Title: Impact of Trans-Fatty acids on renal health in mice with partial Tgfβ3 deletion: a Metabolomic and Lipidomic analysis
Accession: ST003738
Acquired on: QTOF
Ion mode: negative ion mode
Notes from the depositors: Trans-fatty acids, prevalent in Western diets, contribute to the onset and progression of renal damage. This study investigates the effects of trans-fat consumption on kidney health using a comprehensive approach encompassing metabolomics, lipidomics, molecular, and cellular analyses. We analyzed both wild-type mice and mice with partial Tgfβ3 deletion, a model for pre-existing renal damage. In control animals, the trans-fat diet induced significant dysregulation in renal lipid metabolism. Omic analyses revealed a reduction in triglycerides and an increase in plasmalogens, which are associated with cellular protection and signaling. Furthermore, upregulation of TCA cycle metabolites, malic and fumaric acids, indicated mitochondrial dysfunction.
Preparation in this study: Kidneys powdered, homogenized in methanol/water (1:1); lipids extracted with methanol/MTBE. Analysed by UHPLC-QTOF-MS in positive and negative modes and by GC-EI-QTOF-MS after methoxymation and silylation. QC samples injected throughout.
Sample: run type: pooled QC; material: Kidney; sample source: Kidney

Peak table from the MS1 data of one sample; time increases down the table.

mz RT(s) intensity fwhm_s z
377.947 1828 1.0e3 30 -
804.068 1830 1.4e3 292 -
330.895 1830 1.1e3 71 -
147.893 1831 9.9e2 6 -
598.007 1831 9.9e2 26 -
130.888 1832 2.8e3 428 -
236.948 1832 1.1e3 98 -
624.800 1832 1.0e3 38 -
449.971 1833 1.6e3 197 -
116.986 1833 1.5e3 33 -
730.050 1833 1.4e3 300 -
376.943 1833 9.8e2 7 -
579.807 1833 9.8e2 86 -
295.991 1834 1.5e3 64 -
141.889 1834 1.0e3 14 -
460.000 1835 1.4e3 281 -
480.880 1835 1.4e3 307 -
385.981 1836 3.3e3 297 -
370.003 1836 2.3e3 293 -
805.069 1836 1.1e3 186 -
774.948 1836 1.0e3 48 -
662.963 1836 1.0e3 5 -
294.885 1837 9.9e2 39 -
534.019 1838 1.1e3 86 -
119.932 1839 1.2e3 45 -
466.830 1839 1.2e3 29 -
392.882 1839 1.1e3 37 -
344.863 1839 9.9e2 102 -
289.905 1840 1.2e3 16 -
444.013 1840 1.0e3 51 -
447.974 1841 2.4e3 273 -
219.951 1841 1.5e3 50 -
225.026 1841 1.1e3 62 -
365.889 1842 1.3e3 172 -
255.939 1842 1.2e3 62 -
56.944 1842 1.1e3 39 -
731.050 1842 1.0e3 53 -
591.770 1842 9.9e2 18 -
254.936 1843 3.3e3 296 -
451.969 1843 1.2e3 99 -
148.950 1843 1.2e3 20 -
276.895 1843 9.7e2 4 -
188.933 1844 2.0e3 27 -
258.983 1844 1.1e3 66 -
656.031 1847 1.4e3 273 -
363.927 1847 1.1e3 50 -
342.849 1848 1.2e3 39 -
367.901 1848 1.2e3 15 -
1049.933 1848 1.1e3 139 -
181.992 1848 1.1e3 26 -
216.872 1849 1.1e3 70 -
218.985 1850 1.3e3 112 -
376.949 1850 1.3e3 40 -
233.941 1850 1.2e3 18 -
732.047 1850 1.0e3 228 -
680.057 1851 1.8e3 310 -
355.029 1852 2.9e3 190 1
618.782 1852 1.1e3 115 -
291.885 1852 1.1e3 25 -
260.915 1852 1.1e3 18 -
278.908 1852 1.1e3 15 -
328.956 1853 3.2e3 274 -
443.830 1853 2.9e3 719 -
141.889 1853 1.1e3 15 -
466.830 1853 1.0e3 8 -
738.949 1853 1.0e3 91 -
660.820 1853 9.9e2 47 -
329.958 1854 1.2e3 148 -
476.829 1854 1.2e3 158 -
741.080 1854 1.0e3 14 -
311.961 1854 9.8e2 24 -
175.962 1855 2.1e3 537 -
166.866 1855 1.4e3 66 -
412.997 1855 1.0e3 23 -
418.847 1856 1.2e3 153 -
523.779 1856 1.1e3 153 -
180.914 1858 1.9e3 5 -
620.779 1858 1.2e3 186 -
291.885 1858 1.2e3 20 -
97.946 1858 1.2e3 104 -
144.870 1858 1.0e3 70 -
365.920 1858 9.8e2 5 -
532.020 1860 3.4e3 298 1
255.010 1860 1.7e3 240 -
194.897 1860 1.2e3 285 -
225.026 1860 1.0e3 16 -
455.794 1860 9.8e2 58 -
121.029 1861 1.2e3 19 -
814.098 1861 1.2e3 321 -
290.934 1861 1.1e3 66 -
293.880 1861 1.0e3 16 -
318.891 1861 9.8e2 23 -
308.906 1863 1.0e3 24 -
256.934 1864 1.8e3 198 -
154.991 1865 1.2e3 7 -
452.849 1865 1.1e3 84 -
215.866 1866 1.7e3 446 -
484.829 1866 9.9e2 14 -
276.898 1867 1.3e3 36 -
521.991 1868 1.8e3 195 -
219.961 1868 1.6e3 8 -
310.859 1868 1.2e3 50 -
352.923 1868 1.0e3 39 -
879.087 1868 9.9e2 126 -
375.951 1869 3.8e3 279 -
459.002 1869 2.1e3 291 -
219.951 1869 1.6e3 13 -
236.928 1869 1.3e3 139 -
181.926 1870 1.4e3 207 -
233.946 1870 1.3e3 22 -
344.862 1870 1.2e3 29 -
297.827 1870 1.1e3 8 -
367.903 1870 1.1e3 88 -
522.990 1871 1.1e3 9 -
831.950 1871 9.8e2 75 -
329.029 1872 1.9e3 171 -
353.857 1872 1.6e3 155 -
224.907 1872 1.5e3 307 -
205.985 1872 1.0e3 13 -
608.036 1873 1.2e3 10 -
191.001 1873 1.1e3 125 -
542.824 1873 1.1e3 61 -
91.022 1873 1.0e3 44 -
295.990 1874 1.5e3 63 -
305.914 1874 1.2e3 47 -
162.933 1875 1.2e3 107 -
61.989 1875 1.1e3 61 -
950.943 1875 9.6e2 29 -
371.901 1876 1.1e3 36 -
291.884 1877 1.2e3 43 -
116.986 1879 1.7e3 96 -
398.883 1879 1.2e3 33 -
88.934 1879 1.0e3 21 -
233.931 1880 1.2e3 15 -
562.969 1880 1.1e3 46 -
448.975 1883 9.9e2 6 -
618.783 1884 1.1e3 47 -
452.921 1885 1.1e3 84 -
392.885 1885 1.1e3 53 -
203.890 1886 1.0e3 20 -
128.932 1887 1.1e3 71 -
342.843 1887 1.1e3 15 -
232.892 1887 9.7e2 14 -
170.871 1888 2.2e3 475 -
225.915 1888 1.2e3 28 -
61.989 1888 1.1e3 9 -
556.813 1889 1.0e3 71 -
117.936 1890 1.2e3 70 -
257.919 1890 9.7e2 10 -
365.890 1891 1.4e3 57 -
453.788 1891 1.4e3 418 -
341.109 1891 1.2e3 96 -
296.990 1891 1.1e3 43 -
152.898 1892 1.7e3 88 -
225.897 1892 1.2e3 69 -
337.205 1892 1.1e3 37 -
458.863 1892 1.0e3 51 -
900.948 1892 1.0e3 80 -
874.941 1892 9.8e2 85 -
221.025 1893 1.1e3 25 -
205.985 1893 1.0e3 30 -
488.830 1894 2.1e3 667 -
233.945 1894 1.2e3 20 -
184.921 1894 1.2e3 97 -
342.850 1894 1.1e3 8 -
552.794 1894 1.0e3 5 -
195.947 1894 9.8e2 60 -
84.939 1894 9.6e2 14 -
207.920 1895 1.9e3 522 -
353.857 1895 1.5e3 33 -
305.915 1895 9.9e2 19 -
219.951 1896 1.7e3 25 -
162.933 1896 1.1e3 8 -
598.007 1896 1.0e3 27 -
309.858 1897 1.4e3 672 -
294.885 1897 1.2e3 54 -
548.800 1897 9.8e2 21 -
562.970 1897 9.8e2 13 -
550.799 1898 1.2e3 9 -
476.832 1898 9.8e2 8 -
236.947 1899 1.1e3 49 -
151.893 1899 1.0e3 45 -
468.832 1900 1.4e3 128 -
255.941 1900 1.1e3 19 -
233.930 1900 1.1e3 10 -
143.938 1901 2.2e3 461 -
788.946 1901 1.1e3 61 -
178.978 1902 1.4e3 40 -
204.891 1902 1.3e3 70 -
660.818 1902 1.1e3 124 -
466.828 1902 1.0e3 73 -
194.950 1902 1.0e3 17 -
484.829 1903 1.0e3 22 -
489.827 1903 1.0e3 57 -
305.861 1904 1.6e3 14 -
318.891 1904 1.0e3 14 -
276.901 1906 1.1e3 23 -
140.995 1906 1.0e3 30 -
166.923 1907 1.1e3 66 -
523.988 1907 1.1e3 38 -
